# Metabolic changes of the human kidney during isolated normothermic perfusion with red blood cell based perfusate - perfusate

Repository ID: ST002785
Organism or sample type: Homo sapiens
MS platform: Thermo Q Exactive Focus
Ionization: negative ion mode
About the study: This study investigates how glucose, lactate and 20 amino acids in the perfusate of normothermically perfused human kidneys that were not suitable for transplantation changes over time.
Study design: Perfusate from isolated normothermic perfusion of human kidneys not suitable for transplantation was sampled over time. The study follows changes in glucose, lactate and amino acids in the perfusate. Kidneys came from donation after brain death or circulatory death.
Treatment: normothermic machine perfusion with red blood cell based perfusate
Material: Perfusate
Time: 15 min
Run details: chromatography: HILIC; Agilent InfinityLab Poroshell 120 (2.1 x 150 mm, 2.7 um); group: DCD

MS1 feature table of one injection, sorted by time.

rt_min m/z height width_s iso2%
4.13 189.861 9.6e4 217 -
4.15 105.019 3.6e4 2 -
4.18 214.027 1.3e5 45 -
4.18 134.061 3.8e4 36 -
4.18 201.035 5.7e4 28 -
4.19 199.038 1.8e5 64 -
4.19 105.019 4.0e4 4 -
4.19 124.984 3.9e4 42 -
4.21 304.078 3.2e4 73 -
4.21 157.976 4.4e4 47 -
4.23 216.024 4.5e4 40 -
4.26 329.922 3.5e4 22 -
4.29 330.918 1.1e5 34 -
4.32 416.109 3.2e4 27 -
4.33 316.890 4.7e4 57 -
4.34 332.915 5.2e4 27 -
4.34 105.019 4.2e4 64 -
4.35 192.911 5.2e4 66 -
4.37 488.124 4.8e4 32 -
4.38 241.046 4.8e4 22 -
4.39 361.008 4.3e4 33 -
4.45 226.057 3.5e4 43 -
4.47 127.001 1.2e5 28 -
4.48 195.906 1.4e5 72 -
4.49 92.034 5.1e4 102 -
4.57 85.999 1.0e5 290 -
4.62 243.062 5.6e4 53 -
4.63 146.028 2.6e5 36 -
4.67 127.001 1.4e5 13 -
4.68 99.006 4.0e4 59 -
4.69 201.906 4.0e4 78 -
4.69 163.061 3.2e4 35 -
4.73 223.082 1.5e5 44 -
4.73 325.032 8.3e4 49 -
4.73 210.088 1.4e5 270 -
4.77 137.072 4.5e4 283 -
4.79 214.047 4.2e4 72 -
4.79 196.903 4.1e4 53 -
4.82 332.083 5.1e4 60 -
4.83 176.983 3.4e4 42 -
4.86 89.002 4.6e4 6 -
4.86 172.958 4.6e4 49 -
4.87 123.056 2.2e5 336 -
4.87 81.046 6.0e4 244 -
4.88 140.986 6.3e4 68 -
4.89 129.019 3.3e4 52 -
4.91 101.024 1.5e5 56 -
4.93 352.050 4.7e4 23 -
4.93 331.073 3.9e4 46 -
4.94 269.078 4.4e4 40 -
4.95 127.001 1.4e5 31 -
4.95 181.050 3.7e4 41 -
4.97 268.070 4.2e4 46 -
4.99 379.087 5.2e4 22 -
5.01 89.001 7.1e4 9 -
5.03 147.066 1.3e5 78 -
5.04 115.040 1.4e5 55 -
5.08 357.104 1.1e5 29 -
5.10 89.047 1.1e5 6 -
5.10 365.090 4.9e4 23 -
5.13 89.047 1.2e5 1 -
5.13 228.205 3.9e4 59 -
5.14 89.001 1.3e5 2 -
5.17 89.002 1.5e5 2 -
5.17 89.046 1.6e5 1 -
5.18 349.074 1.8e5 210 -
5.18 333.131 3.6e4 107 -
5.20 89.046 1.7e5 2 -
5.21 89.001 1.5e5 1 -
5.22 89.006 4.0e4 7 -
5.23 89.002 1.9e5 4 -
5.24 89.003 1.0e5 1 -
5.24 92.034 4.6e4 4 -
5.25 89.047 2.1e5 3 -
5.26 221.104 2.0e5 285 -
5.27 89.042 3.7e4 9 -
5.29 89.002 2.3e5 3 -
5.29 92.034 4.6e4 3 -
5.30 89.046 1.2e5 1 -
5.30 183.097 5.8e4 127 -
5.30 213.004 8.5e4 48 -
5.31 187.107 2.5e5 453 -
5.31 125.001 1.1e5 57 -
5.31 248.080 3.3e4 4 -
5.31 161.913 2.2e5 139 -
5.32 105.019 3.9e4 3 -
5.32 255.993 3.4e4 29 -
5.33 126.998 3.9e4 39 -
5.33 92.034 3.6e4 4 -
5.34 89.001 2.2e5 2 -
5.35 89.007 5.7e4 8 -
5.35 392.959 4.1e4 17 -
5.38 105.019 5.3e4 9 -
5.38 188.949 1.5e5 48 -
5.38 92.034 3.5e4 2 -
5.39 89.046 2.7e5 4 -
5.40 270.975 6.3e4 36 -
5.40 186.972 5.5e4 16 -
5.40 159.075 9.1e4 269 -
5.40 158.956 9.0e4 254 -
